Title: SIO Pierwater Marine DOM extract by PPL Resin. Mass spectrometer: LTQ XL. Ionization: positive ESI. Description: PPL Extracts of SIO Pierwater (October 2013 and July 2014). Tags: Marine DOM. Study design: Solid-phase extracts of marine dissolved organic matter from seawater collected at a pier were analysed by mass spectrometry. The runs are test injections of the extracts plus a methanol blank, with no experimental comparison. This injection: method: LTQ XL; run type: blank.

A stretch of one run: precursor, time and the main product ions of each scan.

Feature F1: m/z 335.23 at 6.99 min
207.137: 23 / 247.100: 7 / 275.212: 9 / 276.933: 61 / 290.972: 84 / 297.165: 5 / 299.253: 13 / 303.206: 100 / 305.287: 6 / 317.279: 31

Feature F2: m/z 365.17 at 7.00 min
185.132: 58 / 203.073: 100 / 237.141: 21 / 262.281: 31 / 291.169: 19 / 305.222: 36 / 307.262: 51 / 321.355: 22 / 333.226: 62 / 347.228: 57

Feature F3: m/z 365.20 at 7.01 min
185.094: 59 / 203.038: 100 / 237.195: 26 / 291.219: 19 / 305.149: 49 / 321.305: 21 / 329.333: 14 / 333.211: 79 / 335.307: 13 / 347.220: 68

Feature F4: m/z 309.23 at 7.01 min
221.200: 5 / 235.201: 6 / 236.835: 6 / 249.143: 15 / 251.213: 9 / 265.239: 18 / 273.169: 5 / 277.188: 100 / 279.136: 6 / 291.208: 20

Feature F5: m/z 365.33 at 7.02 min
185.065: 51 / 203.127: 100 / 237.192: 21 / 262.190: 42 / 305.196: 35 / 307.331: 22 / 321.265: 17 / 329.302: 19 / 333.287: 70 / 347.156: 53

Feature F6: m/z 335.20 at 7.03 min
207.248: 17 / 259.000: 6 / 261.296: 7 / 275.078: 11 / 277.060: 65 / 291.015: 100 / 299.099: 23 / 303.275: 79 / 307.226: 6 / 317.274: 30

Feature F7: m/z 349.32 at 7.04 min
135.020: 24 / 221.110: 100 / 273.092: 22 / 287.290: 6 / 289.274: 13 / 305.221: 30 / 313.283: 10 / 317.172: 68 / 319.284: 6 / 331.343: 41

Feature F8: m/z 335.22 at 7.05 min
207.188: 17 / 263.033: 9 / 275.095: 14 / 276.980: 50 / 291.072: 100 / 299.207: 12 / 303.162: 83 / 305.260: 8 / 307.313: 7 / 317.196: 25

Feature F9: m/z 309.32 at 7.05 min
221.211: 6 / 235.238: 9 / 237.205: 6 / 245.239: 5 / 249.155: 21 / 251.211: 13 / 265.285: 31 / 273.026: 7 / 277.215: 100 / 291.276: 21

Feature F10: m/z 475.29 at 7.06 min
347.340: 26 / 362.298: 26 / 413.378: 21 / 415.287: 19 / 417.210: 15 / 431.281: 41 / 439.365: 14 / 443.253: 78 / 457.382: 100 / 458.554: 26

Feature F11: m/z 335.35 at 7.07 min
207.034: 26 / 237.150: 8 / 247.200: 10 / 275.270: 17 / 276.963: 78 / 290.981: 100 / 299.247: 24 / 303.244: 85 / 305.287: 6 / 317.232: 34

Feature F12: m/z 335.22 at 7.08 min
207.201: 13 / 233.089: 7 / 261.252: 6 / 275.236: 14 / 276.949: 43 / 291.053: 100 / 299.284: 12 / 303.252: 92 / 305.307: 7 / 317.268: 24

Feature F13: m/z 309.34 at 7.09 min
221.120: 5 / 235.100: 12 / 245.212: 5 / 249.209: 22 / 251.076: 7 / 265.127: 14 / 277.193: 100 / 278.159: 5 / 291.214: 21 / 292.246: 5

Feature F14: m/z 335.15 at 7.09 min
207.196: 17 / 235.208: 8 / 261.154: 11 / 275.151: 15 / 276.900: 44 / 290.954: 80 / 299.125: 13 / 303.278: 100 / 305.329: 9 / 317.298: 30

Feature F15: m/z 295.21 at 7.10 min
167.179: 10 / 207.113: 26 / 221.203: 31 / 235.130: 38 / 237.044: 56 / 251.028: 16 / 252.119: 9 / 259.147: 14 / 263.156: 100 / 277.255: 69

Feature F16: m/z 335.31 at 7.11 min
207.087: 13 / 259.223: 9 / 261.302: 14 / 275.334: 20 / 276.907: 50 / 291.077: 100 / 299.243: 9 / 303.231: 94 / 305.245: 8 / 317.224: 41

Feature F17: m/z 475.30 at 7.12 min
347.372: 30 / 399.176: 16 / 413.312: 12 / 415.301: 14 / 417.208: 11 / 431.201: 49 / 439.336: 14 / 443.236: 75 / 457.343: 100 / 458.477: 16

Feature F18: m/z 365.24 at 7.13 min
185.096: 71 / 203.157: 100 / 237.185: 22 / 262.318: 35 / 277.261: 13 / 305.268: 45 / 307.255: 56 / 321.337: 25 / 333.309: 82 / 347.153: 72

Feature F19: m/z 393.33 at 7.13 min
265.210: 23 / 305.213: 18 / 319.290: 14 / 333.186: 29 / 335.191: 40 / 349.053: 58 / 361.223: 100 / 362.195: 15 / 363.212: 13 / 375.279: 67

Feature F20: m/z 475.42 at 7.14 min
347.242: 39 / 362.281: 15 / 401.370: 16 / 413.312: 17 / 415.232: 15 / 431.208: 55 / 439.331: 18 / 443.328: 80 / 457.343: 100 / 458.382: 34

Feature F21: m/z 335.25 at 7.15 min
207.066: 18 / 247.234: 8 / 275.165: 21 / 276.945: 62 / 289.121: 7 / 291.013: 85 / 299.233: 10 / 303.167: 100 / 305.244: 7 / 317.259: 29

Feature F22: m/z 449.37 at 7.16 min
235.003: 95 / 237.047: 100 / 321.291: 39 / 373.244: 19 / 387.371: 17 / 389.244: 22 / 405.365: 39 / 413.335: 20 / 417.261: 97 / 431.316: 70

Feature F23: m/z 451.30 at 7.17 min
235.009: 16 / 237.026: 89 / 238.911: 20 / 377.077: 12 / 389.260: 14 / 391.321: 30 / 407.247: 28 / 415.312: 15 / 419.222: 100 / 433.251: 69

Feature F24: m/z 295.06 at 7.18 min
207.146: 14 / 221.179: 21 / 235.126: 37 / 237.063: 63 / 251.216: 35 / 252.213: 8 / 259.167: 7 / 263.185: 100 / 276.074: 13 / 277.280: 47

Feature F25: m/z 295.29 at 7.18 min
207.161: 11 / 221.237: 17 / 235.142: 37 / 237.206: 43 / 251.158: 25 / 257.147: 7 / 259.081: 9 / 263.103: 100 / 277.170: 52 / 278.214: 6

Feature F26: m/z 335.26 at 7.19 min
207.181: 20 / 247.230: 7 / 259.079: 8 / 261.240: 16 / 275.110: 8 / 277.043: 61 / 290.983: 83 / 299.183: 10 / 303.235: 100 / 317.308: 26

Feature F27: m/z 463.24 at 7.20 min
335.331: 77 / 375.275: 16 / 387.309: 13 / 389.316: 10 / 401.220: 14 / 403.279: 23 / 405.215: 11 / 419.184: 65 / 431.251: 100 / 445.283: 66

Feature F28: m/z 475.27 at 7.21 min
347.176: 30 / 362.431: 19 / 401.200: 15 / 413.367: 15 / 415.317: 19 / 417.158: 17 / 431.180: 54 / 443.199: 63 / 457.322: 100 / 458.363: 27

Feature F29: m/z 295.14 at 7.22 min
207.206: 24 / 219.181: 8 / 221.123: 13 / 235.157: 35 / 237.209: 46 / 249.299: 10 / 251.106: 15 / 259.093: 13 / 263.168: 100 / 277.277: 63

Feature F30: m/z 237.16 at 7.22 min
83.013: 19 / 125.085: 12 / 163.125: 19 / 177.190: 41 / 179.067: 38 / 191.230: 24 / 192.962: 47 / 205.229: 100 / 209.040: 13 / 219.070: 74

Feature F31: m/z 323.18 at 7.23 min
195.227: 12 / 249.201: 29 / 251.258: 9 / 263.101: 39 / 265.175: 19 / 279.160: 22 / 287.122: 13 / 291.226: 100 / 293.316: 9 / 305.280: 46

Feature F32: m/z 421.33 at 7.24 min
293.241: 32 / 321.345: 24 / 347.282: 14 / 359.223: 18 / 361.237: 20 / 377.211: 33 / 385.167: 18 / 389.212: 100 / 403.253: 56 / 404.166: 11

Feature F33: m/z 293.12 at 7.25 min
205.102: 12 / 219.193: 29 / 233.183: 26 / 235.012: 30 / 249.024: 32 / 257.200: 20 / 261.127: 100 / 263.300: 11 / 275.323: 54 / 276.287: 9

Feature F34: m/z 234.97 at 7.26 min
80.962: 36 / 135.055: 12 / 138.107: 14 / 163.082: 13 / 176.961: 34 / 191.119: 65 / 202.156: 21 / 203.155: 100 / 217.000: 84 / 219.019: 14

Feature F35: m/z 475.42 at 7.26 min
347.305: 28 / 399.197: 17 / 413.258: 17 / 415.322: 14 / 425.324: 10 / 431.259: 56 / 443.260: 75 / 444.390: 12 / 457.326: 100 / 458.379: 30

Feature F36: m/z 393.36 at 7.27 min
265.219: 20 / 278.876: 7 / 305.349: 8 / 319.308: 13 / 333.255: 17 / 334.891: 33 / 349.034: 46 / 361.318: 100 / 363.230: 7 / 375.257: 59

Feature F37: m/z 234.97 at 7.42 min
80.950: 100 / 155.038: 15 / 167.023: 26 / 175.072: 50 / 176.935: 52 / 183.079: 17 / 189.089: 24 / 191.203: 73 / 203.257: 97 / 219.277: 19

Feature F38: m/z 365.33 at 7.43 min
185.100: 56 / 203.124: 100 / 237.172: 29 / 262.322: 35 / 305.157: 41 / 307.363: 35 / 321.280: 27 / 329.212: 22 / 333.240: 96 / 347.320: 83

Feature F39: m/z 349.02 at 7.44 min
134.937: 32 / 221.204: 100 / 247.159: 13 / 273.165: 17 / 289.190: 25 / 305.188: 27 / 316.204: 25 / 317.161: 80 / 330.303: 24 / 331.186: 50

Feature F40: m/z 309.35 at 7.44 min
221.206: 6 / 235.183: 6 / 245.153: 6 / 249.165: 16 / 251.112: 9 / 265.243: 22 / 273.259: 7 / 277.176: 100 / 291.190: 19 / 292.334: 6

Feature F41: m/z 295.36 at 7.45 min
207.153: 8 / 221.144: 24 / 235.045: 23 / 237.008: 45 / 249.270: 11 / 251.066: 14 / 259.293: 24 / 263.128: 100 / 277.159: 60 / 278.096: 13

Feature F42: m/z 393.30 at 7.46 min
265.202: 20 / 305.271: 12 / 319.248: 10 / 333.185: 9 / 335.035: 31 / 349.105: 32 / 357.362: 9 / 361.321: 100 / 363.263: 9 / 375.220: 39

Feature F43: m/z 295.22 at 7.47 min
193.128: 8 / 207.173: 21 / 221.220: 13 / 235.174: 50 / 237.176: 62 / 251.147: 36 / 259.170: 20 / 263.189: 100 / 265.180: 12 / 277.183: 69

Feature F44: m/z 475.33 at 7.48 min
347.255: 35 / 362.360: 25 / 413.214: 13 / 415.343: 15 / 417.220: 13 / 431.298: 45 / 443.267: 76 / 444.316: 12 / 457.299: 100 / 458.362: 28

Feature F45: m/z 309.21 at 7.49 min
221.082: 8 / 233.171: 4 / 235.194: 4 / 245.256: 4 / 249.228: 18 / 251.205: 10 / 265.195: 21 / 273.217: 7 / 277.271: 100 / 291.104: 21

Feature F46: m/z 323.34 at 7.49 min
249.162: 21 / 251.175: 20 / 261.119: 8 / 263.230: 27 / 265.257: 22 / 279.183: 24 / 287.242: 16 / 291.252: 100 / 292.250: 7 / 305.242: 35

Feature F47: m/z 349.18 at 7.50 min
135.104: 40 / 221.202: 100 / 273.039: 22 / 287.239: 16 / 289.287: 21 / 291.252: 18 / 305.139: 41 / 313.174: 32 / 317.169: 98 / 331.214: 68

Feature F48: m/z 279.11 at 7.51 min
167.124: 8 / 179.117: 9 / 191.197: 21 / 205.101: 9 / 219.127: 15 / 220.976: 43 / 235.005: 42 / 247.220: 100 / 249.154: 14 / 261.249: 62

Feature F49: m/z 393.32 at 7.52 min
265.178: 18 / 290.315: 27 / 305.217: 13 / 333.247: 23 / 335.210: 41 / 349.096: 50 / 357.264: 13 / 361.233: 100 / 365.359: 10 / 375.145: 54

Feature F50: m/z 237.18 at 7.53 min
139.056: 15 / 153.130: 12 / 177.073: 43 / 178.982: 35 / 192.987: 52 / 195.249: 13 / 205.177: 100 / 207.139: 20 / 209.110: 12 / 219.226: 22

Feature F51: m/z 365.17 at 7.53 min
185.094: 78 / 203.044: 100 / 237.180: 23 / 262.273: 37 / 291.287: 19 / 305.271: 24 / 307.291: 40 / 321.243: 20 / 333.205: 90 / 347.323: 54

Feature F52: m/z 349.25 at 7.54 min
135.045: 28 / 221.212: 100 / 272.988: 14 / 289.328: 32 / 290.787: 12 / 305.129: 37 / 313.271: 19 / 317.163: 78 / 319.184: 12 / 331.320: 54

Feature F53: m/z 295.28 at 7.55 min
207.182: 15 / 221.245: 21 / 235.030: 44 / 237.217: 47 / 249.162: 14 / 251.065: 26 / 259.162: 11 / 263.233: 100 / 277.235: 59 / 278.190: 8

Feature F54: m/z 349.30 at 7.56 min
135.021: 32 / 221.097: 100 / 247.182: 11 / 261.297: 13 / 273.005: 18 / 289.284: 24 / 305.185: 44 / 313.115: 15 / 317.155: 97 / 331.303: 67

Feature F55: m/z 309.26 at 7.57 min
221.177: 4 / 235.173: 4 / 245.228: 4 / 249.116: 16 / 251.243: 7 / 265.141: 11 / 273.126: 6 / 277.262: 100 / 281.309: 4 / 291.194: 21

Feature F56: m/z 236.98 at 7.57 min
163.199: 13 / 174.947: 11 / 177.013: 25 / 179.056: 37 / 193.059: 32 / 204.215: 44 / 205.192: 100 / 207.079: 16 / 218.085: 13 / 219.252: 41

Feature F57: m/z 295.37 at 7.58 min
165.151: 7 / 167.100: 7 / 207.171: 14 / 221.248: 13 / 235.047: 30 / 237.231: 54 / 259.082: 15 / 263.225: 100 / 277.219: 41 / 278.201: 7

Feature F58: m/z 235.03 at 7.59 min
80.941: 39 / 125.074: 9 / 134.974: 10 / 166.043: 10 / 174.089: 9 / 175.157: 10 / 177.138: 20 / 191.193: 40 / 203.212: 100 / 217.241: 67

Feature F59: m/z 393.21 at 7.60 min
265.159: 20 / 305.131: 10 / 319.299: 17 / 331.339: 11 / 333.186: 21 / 335.143: 29 / 349.184: 46 / 357.198: 14 / 361.316: 100 / 375.324: 51

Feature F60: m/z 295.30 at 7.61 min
207.176: 35 / 219.116: 8 / 221.153: 15 / 235.119: 36 / 237.143: 53 / 251.230: 26 / 263.126: 100 / 267.248: 13 / 277.269: 59 / 278.115: 10

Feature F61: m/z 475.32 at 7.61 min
347.258: 25 / 362.434: 18 / 387.294: 8 / 413.365: 24 / 415.377: 14 / 431.151: 52 / 439.291: 10 / 443.215: 80 / 457.365: 100 / 458.432: 30

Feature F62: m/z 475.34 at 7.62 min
347.305: 27 / 362.366: 24 / 401.213: 12 / 413.204: 10 / 416.503: 13 / 431.243: 42 / 439.338: 11 / 443.201: 67 / 457.318: 100 / 458.424: 22

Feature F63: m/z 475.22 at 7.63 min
347.364: 32 / 362.422: 21 / 401.302: 11 / 413.279: 12 / 415.353: 20 / 417.086: 10 / 431.346: 26 / 443.361: 75 / 457.286: 100 / 458.401: 15

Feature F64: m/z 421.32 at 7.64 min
293.276: 23 / 321.322: 26 / 347.297: 11 / 359.265: 14 / 361.343: 21 / 376.828: 12 / 377.452: 24 / 385.214: 20 / 389.221: 100 / 403.299: 45

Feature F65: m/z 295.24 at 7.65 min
179.070: 7 / 207.212: 19 / 221.239: 19 / 233.087: 6 / 235.183: 23 / 237.246: 29 / 251.234: 18 / 259.200: 9 / 263.106: 100 / 277.197: 66

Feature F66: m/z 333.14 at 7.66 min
245.061: 5 / 259.307: 4 / 273.039: 4 / 274.963: 72 / 277.171: 13 / 289.090: 100 / 297.363: 7 / 301.271: 21 / 303.246: 6 / 315.264: 14

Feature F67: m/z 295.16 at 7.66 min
193.146: 7 / 207.204: 20 / 221.172: 12 / 235.213: 43 / 237.170: 44 / 249.118: 10 / 251.077: 45 / 259.088: 14 / 263.192: 100 / 277.178: 72

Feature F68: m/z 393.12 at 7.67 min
265.152: 25 / 317.288: 14 / 331.298: 18 / 333.249: 17 / 335.092: 30 / 349.216: 42 / 357.204: 17 / 360.308: 14 / 361.205: 100 / 375.337: 38

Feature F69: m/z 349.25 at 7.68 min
134.998: 35 / 221.220: 100 / 273.078: 27 / 275.148: 12 / 305.183: 54 / 313.141: 13 / 317.192: 95 / 319.227: 12 / 331.281: 59 / 332.166: 10

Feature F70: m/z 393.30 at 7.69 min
265.242: 23 / 290.355: 10 / 291.236: 7 / 317.327: 10 / 319.270: 7 / 333.264: 19 / 335.090: 30 / 349.107: 46 / 361.283: 100 / 375.366: 37

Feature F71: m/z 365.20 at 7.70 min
185.073: 57 / 203.037: 100 / 237.285: 17 / 262.317: 39 / 291.248: 20 / 305.155: 41 / 307.237: 38 / 321.093: 24 / 333.209: 85 / 347.224: 67

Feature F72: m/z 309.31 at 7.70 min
221.190: 6 / 233.197: 4 / 235.206: 6 / 249.062: 13 / 251.169: 9 / 265.151: 15 / 273.049: 7 / 277.231: 100 / 291.176: 23 / 292.252: 4

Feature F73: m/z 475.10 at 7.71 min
347.345: 30 / 362.350: 20 / 399.330: 10 / 413.345: 14 / 430.673: 16 / 431.321: 41 / 442.332: 20 / 443.279: 71 / 456.263: 18 / 457.311: 100

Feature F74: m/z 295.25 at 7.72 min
193.153: 14 / 207.266: 21 / 221.188: 21 / 235.201: 44 / 237.205: 48 / 251.163: 11 / 259.103: 15 / 263.155: 100 / 265.321: 11 / 277.170: 60

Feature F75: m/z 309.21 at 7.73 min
221.248: 5 / 235.263: 7 / 245.173: 10 / 249.191: 19 / 251.223: 10 / 265.287: 26 / 273.174: 5 / 277.187: 100 / 279.301: 4 / 291.290: 24

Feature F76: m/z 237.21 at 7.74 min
83.043: 11 / 163.050: 7 / 176.976: 25 / 179.069: 23 / 191.137: 8 / 193.016: 21 / 205.127: 100 / 209.143: 11 / 219.128: 38 / 220.129: 9

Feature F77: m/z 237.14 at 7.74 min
81.021: 22 / 82.934: 16 / 152.141: 8 / 177.186: 29 / 179.004: 67 / 192.942: 21 / 205.199: 100 / 209.069: 12 / 216.996: 8 / 219.230: 67

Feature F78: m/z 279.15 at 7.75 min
191.135: 18 / 205.153: 15 / 219.025: 27 / 221.106: 37 / 232.982: 8 / 235.120: 52 / 243.121: 16 / 247.160: 100 / 261.224: 53 / 272.000: 8

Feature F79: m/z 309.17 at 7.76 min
221.209: 8 / 235.182: 7 / 245.166: 7 / 249.237: 11 / 251.151: 5 / 265.183: 17 / 273.191: 6 / 277.200: 100 / 281.071: 4 / 291.151: 21

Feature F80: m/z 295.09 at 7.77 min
207.190: 15 / 209.160: 7 / 221.191: 19 / 235.218: 29 / 237.050: 57 / 249.258: 10 / 251.056: 9 / 259.161: 20 / 263.048: 100 / 277.171: 52

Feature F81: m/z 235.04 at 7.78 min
81.005: 50 / 166.211: 10 / 176.969: 26 / 179.083: 24 / 191.107: 45 / 199.024: 28 / 203.179: 68 / 217.212: 100 / 220.145: 17 / 225.894: 14

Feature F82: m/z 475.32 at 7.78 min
347.313: 31 / 362.417: 27 / 399.299: 14 / 413.301: 13 / 415.306: 20 / 431.257: 43 / 439.428: 20 / 443.205: 76 / 457.310: 100 / 458.476: 26

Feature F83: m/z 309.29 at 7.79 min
221.215: 6 / 233.045: 6 / 235.209: 6 / 245.155: 6 / 249.189: 20 / 251.256: 15 / 265.143: 28 / 273.133: 6 / 277.248: 100 / 291.205: 27

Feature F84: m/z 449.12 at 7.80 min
235.038: 100 / 237.038: 88 / 321.246: 41 / 387.307: 19 / 389.329: 29 / 405.300: 49 / 413.429: 16 / 416.498: 19 / 417.278: 82 / 431.351: 40

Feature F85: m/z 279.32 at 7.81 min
149.143: 13 / 167.069: 13 / 205.262: 22 / 207.206: 16 / 219.141: 19 / 221.078: 36 / 235.108: 51 / 247.095: 100 / 261.156: 49 / 262.057: 13

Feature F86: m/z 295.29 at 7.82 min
207.166: 21 / 221.096: 12 / 233.095: 10 / 235.158: 51 / 237.270: 40 / 251.211: 15 / 259.162: 10 / 263.239: 100 / 277.213: 52 / 278.338: 11

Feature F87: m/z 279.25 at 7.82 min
167.104: 17 / 205.109: 16 / 215.103: 11 / 219.228: 24 / 221.051: 31 / 233.201: 27 / 235.148: 42 / 247.165: 100 / 249.312: 10 / 261.255: 51

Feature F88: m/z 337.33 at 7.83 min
235.224: 15 / 263.099: 21 / 277.280: 45 / 279.101: 24 / 293.237: 43 / 299.236: 11 / 301.268: 36 / 305.245: 100 / 307.325: 18 / 319.308: 71

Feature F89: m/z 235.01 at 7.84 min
80.981: 42 / 150.098: 16 / 175.144: 23 / 188.999: 12 / 191.025: 31 / 199.060: 13 / 203.220: 66 / 204.939: 11 / 207.197: 26 / 217.265: 100

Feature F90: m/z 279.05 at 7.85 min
177.057: 13 / 191.169: 17 / 205.119: 18 / 219.152: 11 / 221.087: 40 / 235.101: 35 / 243.102: 17 / 246.275: 18 / 247.202: 100 / 261.150: 68

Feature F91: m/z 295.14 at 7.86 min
167.062: 12 / 207.211: 17 / 221.149: 24 / 235.132: 41 / 237.182: 49 / 251.145: 19 / 259.125: 9 / 263.205: 100 / 265.233: 8 / 277.194: 39

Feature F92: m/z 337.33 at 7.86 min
249.209: 19 / 263.008: 16 / 277.257: 34 / 279.255: 22 / 293.064: 33 / 301.191: 18 / 305.187: 100 / 307.305: 11 / 319.191: 45 / 320.345: 11

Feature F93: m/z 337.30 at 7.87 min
209.141: 16 / 235.135: 15 / 249.135: 17 / 263.162: 14 / 277.235: 33 / 278.896: 19 / 292.999: 50 / 301.198: 23 / 305.153: 100 / 319.237: 46

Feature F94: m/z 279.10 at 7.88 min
149.103: 15 / 167.049: 15 / 177.178: 16 / 191.115: 13 / 205.171: 22 / 219.117: 31 / 220.986: 58 / 235.112: 73 / 247.232: 100 / 261.134: 85

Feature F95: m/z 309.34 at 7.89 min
221.222: 8 / 235.203: 11 / 245.133: 9 / 249.258: 14 / 251.176: 12 / 265.233: 21 / 273.170: 5 / 277.174: 100 / 278.212: 10 / 291.209: 22

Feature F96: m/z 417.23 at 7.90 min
204.969: 17 / 289.199: 19 / 299.294: 13 / 355.173: 17 / 357.176: 22 / 373.009: 89 / 381.249: 28 / 385.322: 100 / 386.166: 17 / 399.125: 71

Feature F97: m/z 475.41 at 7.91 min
347.328: 27 / 362.404: 26 / 413.260: 17 / 417.218: 14 / 431.215: 61 / 439.339: 14 / 443.251: 92 / 444.349: 30 / 457.409: 100 / 458.365: 34

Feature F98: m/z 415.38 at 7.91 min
301.285: 21 / 302.243: 64 / 303.281: 90 / 327.127: 29 / 355.337: 22 / 357.077: 50 / 371.250: 67 / 379.253: 34 / 383.335: 100 / 397.329: 69

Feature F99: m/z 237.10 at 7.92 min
80.895: 12 / 82.955: 9 / 161.191: 9 / 176.993: 16 / 179.000: 41 / 193.099: 25 / 194.232: 11 / 205.172: 100 / 219.112: 40 / 222.282: 7

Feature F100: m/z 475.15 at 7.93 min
347.316: 40 / 362.242: 22 / 413.157: 18 / 431.127: 45 / 438.794: 12 / 439.438: 20 / 443.336: 77 / 456.700: 17 / 457.360: 100 / 458.408: 12
